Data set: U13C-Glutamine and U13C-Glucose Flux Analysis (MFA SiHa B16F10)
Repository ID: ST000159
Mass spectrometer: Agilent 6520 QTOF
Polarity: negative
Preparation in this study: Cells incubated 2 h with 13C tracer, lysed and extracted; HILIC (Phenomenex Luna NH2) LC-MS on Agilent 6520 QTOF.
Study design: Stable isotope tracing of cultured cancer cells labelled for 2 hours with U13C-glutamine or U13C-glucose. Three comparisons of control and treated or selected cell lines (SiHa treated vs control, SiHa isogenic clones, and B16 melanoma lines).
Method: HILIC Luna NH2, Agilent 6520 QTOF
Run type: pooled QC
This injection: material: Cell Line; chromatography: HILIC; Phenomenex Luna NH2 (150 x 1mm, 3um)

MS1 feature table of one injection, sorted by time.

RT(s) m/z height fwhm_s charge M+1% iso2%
342 275.107 1.9e3 35 - - -
343 615.231 2.7e3 55 1 37 -
343 724.522 2.4e3 77 - - -
343 225.069 2.4e3 44 - - -
343 286.097 1.4e3 10 - - -
343 1041.042 1.3e3 125 - - -
344 294.114 1.7e3 27 - - -
344 915.595 1.4e3 92 1 66 -
344 386.159 1.4e3 22 - - -
345 159.101 1.5e3 28 - - -
345 168.062 1.2e3 9 - - -
346 187.096 1.2e3 10 - - -
348 804.576 3.5e3 58 - - -
348 275.106 1.9e3 13 - - -
348 292.081 1.3e3 9 - - -
349 299.073 1.2e3 8 - - -
350 843.591 1.6e3 71 - - -
350 245.093 1.5e3 17 - - -
351 805.580 1.9e3 68 - - -
351 374.136 1.8e3 6 - - -
352 436.161 1.9e3 45 - - -
352 777.573 1.7e3 42 - - -
352 844.583 1.3e3 55 - - -
353 253.021 1.2e3 28 - - -
354 774.546 3.3e3 60 - - -
354 826.592 1.4e3 46 1 58 -
355 751.540 2.2e3 60 - - -
355 564.216 1.4e3 72 - - -
355 209.071 1.3e3 19 - - -
356 268.103 2.2e3 38 - - -
356 292.074 1.7e3 12 - - -
356 245.096 1.4e3 9 - - -
356 291.098 1.3e3 11 - - -
357 268.104 2.0e3 16 - - -
358 852.605 1.8e3 52 - - -
358 468.160 1.5e3 10 - - -
358 564.221 1.3e3 17 1 31 -
359 502.202 2.0e3 48 - - -
359 831.594 1.2e3 48 - - -
360 120.035 1.2e3 10 - - -
361 776.572 2.7e3 43 - - -
361 806.567 1.6e3 60 - - -
361 322.011 1.2e3 15 - - -
363 432.149 2.3e3 26 - - -
364 698.512 2.1e3 58 - - -
365 371.116 2.3e3 13 - - -
365 310.125 1.6e3 8 - - -
366 291.105 1.7e3 20 - - -
366 728.525 1.6e3 44 - - -
367 309.112 2.9e3 36 - - -
367 329.107 1.2e3 7 - - -
368 253.019 1.4e3 12 - - -
368 831.599 1.3e3 16 - - -
369 416.147 1.2e3 43 - - -
370 309.115 2.7e3 8 - - -
370 334.134 1.8e3 12 - - -
372 699.513 1.3e3 37 - - -
373 392.289 1.2e3 90 - - -
374 830.591 1.9e3 48 - - -
375 194.907 1.6e3 63 - - -
375 802.590 1.5e3 49 - - -
375 367.113 1.3e3 6 - - -
375 361.009 1.2e3 7 - - -
376 600.315 3.5e3 79 - - -
377 211.079 2.3e3 7 - - -
377 245.095 1.6e3 9 - - -
377 146.083 1.1e3 12 - - -
378 389.127 1.7e3 10 - - -
378 120.039 1.1e3 15 - - -
379 181.067 1.4e3 17 - - -
380 601.318 1.4e3 33 - - -
380 173.099 1.4e3 14 - - -
381 292.075 1.9e3 52 - - -
381 334.138 1.5e3 32 - - -
382 389.132 1.6e3 16 - - -
383 285.046 2.2e3 55 - - -
383 168.044 1.2e3 10 - - -
384 982.998 1.8e3 57 - - -
384 344.126 1.4e3 6 - - -
385 289.064 3.1e3 15 - - -
386 662.232 1.7e3 57 - - -
387 371.113 2.3e3 18 - - -
387 197.020 1.9e3 82 - - -
390 194.912 1.4e3 13 - - -
391 317.122 3.7e3 56 - - -
391 245.091 2.0e3 54 - - -
392 211.078 2.4e3 10 - - -
393 335.140 1.4e3 58 1 38 -
394 243.083 1.7e3 78 - - -
395 389.127 2.0e3 14 - - -
395 468.159 1.7e3 38 1 34 -
395 173.095 1.6e3 7 - - -
395 145.087 1.2e3 34 - - -
396 793.575 2.8e3 49 - - -
396 333.097 1.7e3 7 - - -
397 428.111 1.6e3 55 - - -
397 346.144 1.2e3 15 - - -
399 432.146 3.5e3 80 - - -
399 599.501 3.5e3 31 1 41 29
400 795.568 1.7e3 40 - - -
